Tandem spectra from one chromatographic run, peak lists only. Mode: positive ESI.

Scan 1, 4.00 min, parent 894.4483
155.0817: 0.12
247.1284: 0.32
256.1287: 0.14
284.1241: 0.82
369.2130: 0.24
397.2080: 0.57
398.2112: 0.11
496.2760: 0.26
643.3292: 1.00
644.3318: 0.40

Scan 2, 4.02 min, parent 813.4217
155.0819: 0.22
244.1290: 0.26
247.1291: 0.40
256.1296: 0.17
284.1238: 1.00
369.2131: 0.23
397.2082: 0.47
496.2763: 0.22
643.3292: 0.66
644.3325: 0.24

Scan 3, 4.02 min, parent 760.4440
147.0765: 0.16
185.1646: 0.23
213.1593: 0.17
226.1185: 0.10
244.1290: 1.00
245.1322: 0.13
354.2138: 0.10
425.2497: 0.10
504.2454: 0.11
524.3183: 0.15

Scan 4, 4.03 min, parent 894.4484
155.0825: 0.13
247.1288: 0.42
256.1291: 0.16
284.1242: 0.97
369.2135: 0.27
397.2085: 0.54
398.2147: 0.15
496.2768: 0.30
643.3274: 1.00
644.3286: 0.32

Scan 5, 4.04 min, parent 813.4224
155.0824: 0.23
244.1291: 0.19
247.1289: 0.40
256.1298: 0.21
284.1241: 1.00
369.2140: 0.24
397.2089: 0.45
496.2754: 0.23
643.3306: 0.63
644.3319: 0.23

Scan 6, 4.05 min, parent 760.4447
147.0775: 0.24
185.1643: 0.29
213.1609: 0.22
226.1192: 0.14
244.1291: 1.00
245.1320: 0.10
300.1912: 0.15
354.2146: 0.12
504.2464: 0.14
524.3152: 0.13

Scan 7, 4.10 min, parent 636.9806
70.0678: 0.17
110.0751: 0.10
129.1019: 0.17
136.0780: 0.10
169.1338: 0.22
197.1277: 0.11
226.1557: 0.23
263.1389: 1.00
264.1424: 0.14
326.1674: 0.12

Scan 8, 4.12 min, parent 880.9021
212.1041: 0.34
235.0934: 0.46
349.1382: 0.34
534.2190: 0.27
605.2568: 0.55
622.2326: 0.46
690.3495: 0.30
718.3406: 1.00
719.3436: 0.42
832.3680: 0.51

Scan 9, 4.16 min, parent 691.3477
129.1028: 0.72
216.1229: 1.00
217.1340: 0.90
221.1288: 0.85
227.1034: 0.72
249.1228: 0.54
269.1490: 0.69
326.1727: 0.55
649.3287: 0.54
664.3340: 0.56

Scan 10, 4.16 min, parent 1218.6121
322.1406: 0.30
397.2100: 0.28
496.2794: 0.19
625.3189: 0.20
843.4462: 1.00
844.4500: 0.45
1164.5774: 0.32
1200.6023: 0.22
1201.5997: 0.19
1218.6110: 0.36

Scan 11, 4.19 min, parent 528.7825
132.1027: 0.20
141.1029: 0.17
155.0816: 0.34
169.0974: 0.17
186.1239: 0.59
219.1342: 0.22
284.1241: 1.00
285.1272: 0.17
369.2129: 0.25
397.2087: 0.41

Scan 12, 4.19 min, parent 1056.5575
284.1244: 0.31
397.2080: 0.44
496.2766: 0.26
610.3204: 0.18
625.3206: 0.20
709.3890: 0.20
838.4297: 0.14
843.4456: 1.00
844.4499: 0.43
1056.5579: 1.00

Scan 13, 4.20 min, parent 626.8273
129.1009: 0.11
216.1254: 0.12
217.1358: 0.13
227.1035: 0.10
245.1289: 0.10
269.1497: 0.11
542.0106: 0.11
623.0287: 0.51
624.0333: 1.00
625.0364: 0.14

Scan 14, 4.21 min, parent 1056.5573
284.1243: 0.38
397.2081: 0.47
496.2774: 0.31
610.3209: 0.22
625.3192: 0.23
709.3894: 0.20
838.4304: 0.15
843.4460: 1.00
844.4477: 0.47
1056.5558: 0.79

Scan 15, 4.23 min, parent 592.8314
198.1124: 0.46
212.1283: 0.82
216.1229: 0.96
230.1387: 0.25
233.1288: 0.40
234.1326: 0.40
261.1242: 0.37
263.1747: 0.50
311.1965: 1.00
405.7276: 0.24

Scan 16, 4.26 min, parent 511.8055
70.0677: 0.28
86.0981: 0.49
136.0763: 0.69
185.1652: 0.87
233.1286: 1.00
235.1433: 0.40
239.1505: 0.40
261.1239: 0.60
405.7289: 0.43
434.2384: 0.29

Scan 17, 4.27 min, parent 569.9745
120.0812: 1.00
129.1025: 0.21
141.1019: 0.14
169.0974: 0.16
199.1080: 0.28
217.1338: 0.27
219.1488: 0.61
227.1032: 0.34
245.1300: 0.14
247.1453: 0.24

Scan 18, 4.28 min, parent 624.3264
393.9689: 0.02
455.9889: 0.02
475.9931: 0.02
477.9871: 0.04
540.0057: 0.10
558.0151: 0.04
622.0287: 1.00

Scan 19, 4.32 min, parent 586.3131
120.0820: 1.00
129.1025: 0.50
217.1342: 0.29
219.1481: 0.42
227.1033: 0.45
264.1244: 0.23
297.1589: 0.21
327.1719: 0.26
345.1829: 0.33
444.2164: 0.35

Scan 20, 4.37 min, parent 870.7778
244.1293: 0.45
245.1299: 0.08
278.1466: 0.06
296.1605: 0.06
341.1822: 1.00
342.1836: 0.18
395.2290: 0.09
467.1466: 0.07
488.2496: 0.05
799.4073: 0.07

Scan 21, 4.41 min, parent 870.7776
120.0813: 0.08
244.1299: 0.40
245.1307: 0.08
341.1817: 1.00
342.1851: 0.19
367.2354: 0.06
395.2284: 0.11
526.2736: 0.07
673.3392: 0.06
693.8416: 0.06

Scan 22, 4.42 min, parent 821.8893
166.0872: 0.10
217.1339: 0.09
226.1532: 0.16
246.0967: 0.12
263.1389: 1.00
264.1431: 0.17
311.1060: 0.12
339.1013: 0.10
359.1270: 0.16
369.1115: 0.13

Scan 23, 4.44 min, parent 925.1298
244.1279: 0.35
296.1640: 0.06
300.1909: 0.11
324.1539: 0.08
341.1823: 1.00
342.1862: 0.22
395.2277: 0.10
526.2696: 0.09
645.3464: 0.06
922.0067: 0.07

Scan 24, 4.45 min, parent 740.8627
185.0920: 0.17
217.1342: 0.30
226.1552: 0.29
233.0950: 0.27
245.1278: 0.13
261.0907: 0.11
263.1392: 1.00
264.1417: 0.16
326.1707: 0.10
714.3827: 0.12

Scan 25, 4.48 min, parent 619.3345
120.0816: 0.81
217.1336: 0.34
219.1491: 1.00
227.1029: 0.40
245.1284: 0.23
247.1444: 0.59
326.1714: 0.34
351.2027: 0.24
460.7471: 0.19
540.0063: 0.36

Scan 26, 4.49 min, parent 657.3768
183.1494: 0.48
211.1443: 0.45
231.1703: 1.00
395.2059: 0.76
395.7092: 0.46
410.2112: 0.53
419.2158: 0.61
458.7403: 0.46
500.2744: 0.59
515.2799: 0.50

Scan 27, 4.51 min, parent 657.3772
183.1500: 0.52
231.1703: 1.00
395.2061: 0.75
410.2115: 0.47
419.2169: 0.67
443.7334: 0.42
458.7379: 0.60
467.7446: 0.45
500.2753: 0.52
515.2803: 0.44

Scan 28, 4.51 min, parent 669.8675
86.0982: 0.36
143.1178: 0.28
226.1189: 0.66
244.0943: 0.33
355.1619: 1.00
356.1661: 0.18
358.1376: 0.19
454.2310: 0.76
455.2334: 0.28
567.3099: 0.18

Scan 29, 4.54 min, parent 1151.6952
583.3297: 0.02
682.3920: 0.07
1151.6949: 1.00

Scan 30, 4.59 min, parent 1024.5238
244.1303: 0.18
323.1709: 0.33
392.1929: 0.35
410.2031: 0.24
491.2637: 0.25
509.2719: 0.12
526.2756: 0.12
543.3134: 0.15
640.3658: 1.00
641.3675: 0.35

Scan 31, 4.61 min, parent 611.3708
86.0977: 0.47
183.1495: 0.45
231.1721: 0.52
377.2250: 0.78
377.7262: 0.49
391.2208: 1.00
391.7248: 0.86
439.7489: 0.77
440.2495: 0.40
496.2912: 0.55

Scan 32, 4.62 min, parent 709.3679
199.1070: 0.33
227.1024: 1.00
249.1253: 0.15
326.1708: 0.35
342.1808: 0.37
455.2632: 0.46
456.2728: 0.16
475.2216: 0.44
583.3246: 0.78
584.3284: 0.33

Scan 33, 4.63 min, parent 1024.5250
120.0811: 0.19
244.1287: 0.26
323.1697: 0.28
392.1915: 0.19
410.2088: 0.20
491.2560: 0.19
526.2756: 0.13
640.3677: 1.00
641.3652: 0.24
673.3364: 0.14

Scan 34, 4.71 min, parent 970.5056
120.0807: 0.18
323.1708: 0.45
392.1933: 0.44
395.2237: 0.18
410.2036: 0.37
491.2612: 0.31
526.2700: 0.21
640.3687: 1.00
641.3705: 0.36
799.4070: 0.19

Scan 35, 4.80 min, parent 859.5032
169.1336: 0.84
197.1284: 0.61
230.1137: 0.84
258.1082: 0.94
441.3072: 0.50
615.8724: 0.42
730.9541: 0.47
731.4540: 0.49
850.9975: 0.47
859.5029: 1.00

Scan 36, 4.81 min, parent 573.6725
86.0983: 0.31
169.1336: 1.00
195.0748: 0.29
197.1283: 0.48
212.1036: 0.49
230.1133: 0.58
231.1713: 0.31
240.0961: 0.38
258.1086: 0.62
510.8047: 0.31

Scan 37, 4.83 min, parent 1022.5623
370.1400: 0.35
400.1503: 0.43
441.3074: 0.45
499.1820: 0.58
529.1925: 0.74
980.0401: 0.35
980.5420: 0.37
995.0450: 0.84
995.5453: 1.00
996.0479: 0.68

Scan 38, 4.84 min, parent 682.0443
86.0986: 0.66
183.1484: 0.44
231.1705: 1.00
280.1179: 0.56
289.1169: 0.43
370.1393: 0.73
372.1556: 0.44
400.1506: 0.66
499.1830: 0.93
529.1922: 0.75

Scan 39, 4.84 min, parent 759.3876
166.0874: 0.15
199.1090: 0.32
227.1031: 1.00
228.1036: 0.12
245.1280: 0.14
265.1541: 0.27
326.1706: 0.40
471.2240: 0.14
491.2499: 0.49
492.2590: 0.14

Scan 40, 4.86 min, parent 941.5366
136.0763: 0.59
181.0975: 0.39
197.1287: 0.18
292.1295: 0.96
421.1726: 0.72
441.3073: 0.29
730.3773: 0.21
730.9528: 0.22
825.9546: 0.20
941.5363: 1.00

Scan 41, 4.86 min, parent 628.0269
86.0982: 0.25
136.0762: 1.00
169.1340: 0.30
181.0976: 0.57
183.1498: 0.16
197.1283: 0.18
231.1710: 0.33
275.1031: 0.18
292.1295: 0.74
421.1720: 0.33

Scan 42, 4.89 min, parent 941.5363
136.0755: 0.65
169.1334: 0.20
181.0975: 0.39
197.1281: 0.21
211.1448: 0.22
231.1708: 0.22
292.1293: 1.00
421.1718: 0.67
441.3054: 0.24
941.5361: 0.71

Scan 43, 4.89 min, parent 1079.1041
357.1824: 0.63
367.1646: 0.53
385.1763: 0.70
441.3073: 0.75
513.2336: 0.55
612.2657: 0.69
642.2778: 1.00
1051.5856: 0.76
1052.0897: 0.72
1052.5902: 0.67

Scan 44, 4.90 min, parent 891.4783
197.1294: 0.42
227.1019: 0.64
230.1154: 0.40
296.1976: 0.43
326.1711: 0.44
331.1613: 0.39
475.2219: 0.75
583.3246: 1.00
626.3464: 0.39
725.4225: 0.77

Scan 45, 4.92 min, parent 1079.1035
357.1810: 0.32
385.1751: 0.29
441.3088: 0.38
513.2341: 0.28
612.2692: 0.27
642.2755: 0.39
1051.5859: 0.34
1052.0883: 0.39
1075.5312: 1.00
1076.5354: 0.37

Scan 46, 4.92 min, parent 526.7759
120.0816: 1.00
166.0867: 0.26
199.1075: 0.26
217.1335: 0.43
219.1493: 0.41
227.1028: 0.48
245.1286: 0.34
247.1443: 0.24
326.1728: 0.14
471.2246: 0.14

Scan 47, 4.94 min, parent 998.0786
101.0725: 0.27
136.0757: 0.27
249.1601: 0.35
258.1085: 0.56
277.1550: 0.29
314.1709: 0.39
405.2127: 0.70
441.3075: 0.36
534.2544: 0.70
998.0791: 1.00

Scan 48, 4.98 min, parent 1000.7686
136.0767: 0.33
203.1030: 0.32
231.0966: 0.35
314.1708: 1.00
341.1820: 0.32
405.2156: 0.41
534.2549: 0.39
997.5809: 0.32
998.0818: 0.48
998.5795: 0.34

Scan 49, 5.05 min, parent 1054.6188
136.0762: 0.73
227.1762: 0.45
258.1081: 0.32
292.1299: 0.78
421.1727: 0.58
441.3079: 0.46
518.2984: 0.36
647.3408: 0.78
648.3412: 0.30
1054.6204: 1.00

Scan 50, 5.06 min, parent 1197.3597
203.1041: 0.12
216.0986: 0.09
231.0984: 0.23
244.1309: 0.09
331.1602: 0.22
341.1812: 0.09
428.2133: 1.00
429.2169: 0.16
575.2812: 0.08
628.2935: 0.07

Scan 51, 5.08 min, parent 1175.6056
120.0814: 0.07
203.1037: 0.17
216.0973: 0.08
231.0981: 0.19
244.1293: 0.34
341.1827: 1.00
342.1855: 0.17
395.2275: 0.07
488.2522: 0.07
533.2227: 0.07

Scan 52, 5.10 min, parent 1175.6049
120.0818: 0.09
203.1035: 0.12
231.0980: 0.16
244.1293: 0.30
341.1818: 1.00
342.1852: 0.22
488.2484: 0.08
526.2707: 0.10
673.3357: 0.09
1175.6053: 0.09

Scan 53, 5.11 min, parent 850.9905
169.1341: 0.70
183.1491: 0.30
211.1446: 0.33
231.1697: 0.57
338.1342: 0.58
341.1811: 0.41
409.2087: 0.67
437.2026: 1.00
441.3061: 0.41
550.2888: 0.44

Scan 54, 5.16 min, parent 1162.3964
120.0823: 0.86
136.0767: 0.57
169.1331: 0.61
231.1716: 0.67
292.1298: 0.58
441.3063: 0.81
730.9503: 0.83
731.4550: 0.75
1151.6947: 1.00
1152.6986: 0.58

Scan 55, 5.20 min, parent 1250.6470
203.1022: 0.25
216.0985: 0.23
226.1187: 0.16
231.0980: 0.41
323.1720: 0.23
410.2030: 0.20
428.2143: 0.27
543.3133: 0.18
640.3661: 1.00
641.3687: 0.31

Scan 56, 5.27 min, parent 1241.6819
441.3075: 0.78
730.9539: 1.00
731.4527: 0.69
734.8743: 0.65
807.9073: 0.64
864.4479: 0.79
864.9521: 0.76
921.4937: 0.62
1131.0781: 0.79
1151.6937: 0.95

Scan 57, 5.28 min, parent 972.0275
120.0815: 1.00
129.1027: 0.40
136.0758: 0.89
169.1339: 0.63
183.1493: 0.39
197.1284: 0.52
211.1448: 0.46
217.1335: 0.46
278.1512: 0.38
395.2311: 0.39

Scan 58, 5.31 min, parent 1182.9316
120.0816: 1.00
136.0755: 0.82
169.1349: 0.71
187.1435: 0.84
231.1717: 0.64
395.2270: 0.66
730.9534: 0.89
742.3721: 0.93
742.8728: 0.63
1151.6969: 0.73

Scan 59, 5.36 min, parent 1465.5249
226.1549: 0.45
231.1699: 0.45
441.3065: 0.71
730.9520: 1.00
731.4549: 0.75
1094.6683: 0.47
1151.6924: 0.83
1152.6942: 0.51
1460.8889: 0.56
1461.9045: 0.56

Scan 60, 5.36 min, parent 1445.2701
217.1327: 0.44
226.1549: 0.44
231.1707: 0.43
233.0967: 0.40
441.3103: 0.77
730.9531: 1.00
731.4562: 0.86
1094.6694: 0.44
1151.6888: 0.76
1152.7009: 0.41

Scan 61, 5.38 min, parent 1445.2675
217.1335: 0.58
226.1555: 0.46
233.0967: 0.43
245.1289: 0.47
441.3080: 0.63
730.9542: 1.00
731.4549: 0.76
1094.6650: 0.50
1151.6910: 0.84
1152.6991: 0.57

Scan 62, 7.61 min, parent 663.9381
89.0618: 0.33
102.0689: 0.16
133.0863: 1.00
144.0795: 0.25
166.0904: 0.30
177.1114: 0.60
210.1113: 0.16
221.1345: 0.22
333.1860: 0.22
377.2121: 0.15

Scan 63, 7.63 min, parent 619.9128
133.0865: 0.18
177.1121: 0.10
393.9702: 0.20
413.9742: 0.11
455.9891: 0.18
475.9924: 0.17
477.9878: 0.32
540.0049: 1.00
541.0090: 0.10
558.0173: 0.35

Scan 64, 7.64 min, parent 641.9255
89.0621: 0.23
133.0882: 1.00
144.0780: 0.52
166.0857: 0.21
177.1112: 0.62
221.1402: 0.27
289.1641: 0.28
333.1910: 0.52
377.2133: 0.27

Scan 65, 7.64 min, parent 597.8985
89.0605: 0.57
133.0862: 1.00
144.0787: 0.22
146.0938: 0.28
177.1130: 0.58
188.1032: 0.23
221.1396: 0.22
333.1873: 0.47
377.2169: 0.20
419.2264: 0.17

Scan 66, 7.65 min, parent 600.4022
89.0604: 1.00
133.0872: 1.00
144.0788: 0.53
166.0902: 0.85
177.1136: 0.67
333.1925: 0.92
357.2272: 0.37
377.2131: 0.54
597.3672: 0.57
597.8735: 0.56

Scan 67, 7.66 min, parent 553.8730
80.0594: 0.12
89.0611: 0.78
124.0819: 0.12
133.0873: 1.00
146.0919: 0.14
177.1128: 0.66
188.1038: 0.15
289.1605: 0.16
333.1884: 0.61

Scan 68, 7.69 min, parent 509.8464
89.0643: 0.47
133.0862: 1.00
144.0774: 0.18
177.1118: 0.56
221.1385: 0.18
289.1621: 0.18
333.1915: 0.35

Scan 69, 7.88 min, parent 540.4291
102.0941: 0.13
123.1174: 0.08
124.1231: 0.06
283.2631: 0.31
340.3199: 1.00
341.3214: 0.20
365.1082: 0.10
366.3386: 0.11
367.3197: 0.08
540.4283: 0.26

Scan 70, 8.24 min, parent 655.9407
133.0867: 1.00
144.0787: 0.58
166.0901: 0.54
177.1104: 0.64
333.1913: 0.41
377.2112: 0.32
399.2796: 0.31

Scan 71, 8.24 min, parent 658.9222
89.0615: 0.06
221.1425: 0.06
333.1849: 0.05
658.9215: 1.00

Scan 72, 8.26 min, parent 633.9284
133.0860: 0.96
221.1431: 1.00

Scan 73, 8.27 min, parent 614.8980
133.0841: 0.08
177.1139: 0.05
333.1883: 0.05
614.8962: 1.00

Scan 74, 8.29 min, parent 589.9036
89.0603: 0.38
133.0856: 0.34
144.0786: 0.53
177.1122: 0.20
184.0718: 0.77
377.2187: 0.32
587.5516: 1.00

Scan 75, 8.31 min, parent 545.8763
89.0628: 0.58
133.0862: 1.00
144.0773: 0.72
166.0899: 0.56
177.1121: 0.94
333.1872: 0.74
365.1031: 0.38
377.2089: 0.43

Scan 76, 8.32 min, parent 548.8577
548.3542: 1.00
548.8569: 0.53
549.3516: 0.21

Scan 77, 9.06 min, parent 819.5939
184.0736: 0.15
185.0798: 0.03
365.1039: 0.05
421.2920: 1.00
422.2960: 0.28
423.3014: 0.04
633.5837: 0.05

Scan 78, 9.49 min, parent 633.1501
223.0635: 0.12
225.0451: 0.05
287.0060: 0.07
299.0639: 0.07
300.0581: 0.06
301.0571: 0.09
355.0690: 0.09
356.0693: 0.12
357.0695: 0.13
633.1505: 1.00

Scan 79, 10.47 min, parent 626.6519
190.9017: 0.05
365.1062: 0.09
455.9793: 0.05
478.9897: 0.12
541.0068: 0.08
559.0251: 0.06
622.0335: 0.06
623.0323: 1.00
624.0342: 0.72
625.0357: 0.07

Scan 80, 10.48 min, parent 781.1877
223.0621: 0.07
285.0114: 0.07
299.0611: 0.13
355.0727: 0.08
356.0681: 0.12
357.0690: 0.14
358.0682: 0.07
359.0284: 0.07
361.0269: 0.08
781.1862: 1.00

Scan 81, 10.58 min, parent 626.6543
456.9850: 0.05
477.9905: 0.05
540.0134: 0.07
541.0069: 0.16
542.0132: 0.07
559.0225: 0.08
560.0287: 0.06
623.0312: 1.00
624.0341: 0.79
625.0341: 0.08

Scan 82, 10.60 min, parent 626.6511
331.9503: 0.05
456.9937: 0.04
477.9913: 0.05
478.9935: 0.05
540.0154: 0.05
541.0066: 0.18
622.0298: 0.05
623.0317: 1.00
624.0316: 0.67
625.0325: 0.07

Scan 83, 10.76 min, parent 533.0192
282.2796: 0.15
365.1040: 1.00
366.1143: 0.13
381.8014: 0.05
426.7917: 0.06

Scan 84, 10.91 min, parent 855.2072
285.0110: 0.09
299.0652: 0.20
300.0652: 0.13
301.0580: 0.11
355.0694: 0.25
356.0717: 0.17
357.0698: 0.19
359.0287: 0.17
372.1033: 0.09
855.2059: 1.00

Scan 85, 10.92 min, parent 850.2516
223.0630: 0.17
285.0096: 0.23
299.0604: 0.41
355.0711: 1.00
356.0707: 0.40
357.0667: 0.20
359.0291: 0.47
360.0317: 0.19
371.1028: 0.35
429.0895: 0.23

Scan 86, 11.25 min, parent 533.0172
203.0526: 0.07
282.2749: 0.05
318.7914: 0.06
336.7985: 0.06
365.1049: 1.00
366.1144: 0.13
367.1129: 0.11
381.7927: 0.05
426.7961: 0.07
531.4930: 0.13

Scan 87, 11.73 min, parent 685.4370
365.1096: 0.04
685.4363: 1.00

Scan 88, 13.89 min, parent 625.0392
393.9698: 0.02
475.9945: 0.03
477.9889: 0.04
540.0053: 0.12
558.0163: 0.04
622.0287: 1.00
623.0319: 0.18

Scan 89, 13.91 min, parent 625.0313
393.9715: 0.02
455.9881: 0.02
475.9946: 0.03
477.9894: 0.05
540.0058: 0.11
558.0163: 0.04
622.0288: 1.00
623.0322: 0.17

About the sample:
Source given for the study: food metagenome
Acquired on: maXis
Preparation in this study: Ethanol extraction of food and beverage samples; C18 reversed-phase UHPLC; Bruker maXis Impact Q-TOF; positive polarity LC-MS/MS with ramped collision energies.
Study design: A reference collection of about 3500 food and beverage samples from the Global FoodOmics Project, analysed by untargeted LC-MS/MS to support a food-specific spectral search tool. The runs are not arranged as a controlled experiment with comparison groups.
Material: food and beverage
Method: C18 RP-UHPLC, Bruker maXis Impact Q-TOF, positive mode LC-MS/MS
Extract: ethanol
Title: Global Foodomics dataset 3500
Tags: food
Repository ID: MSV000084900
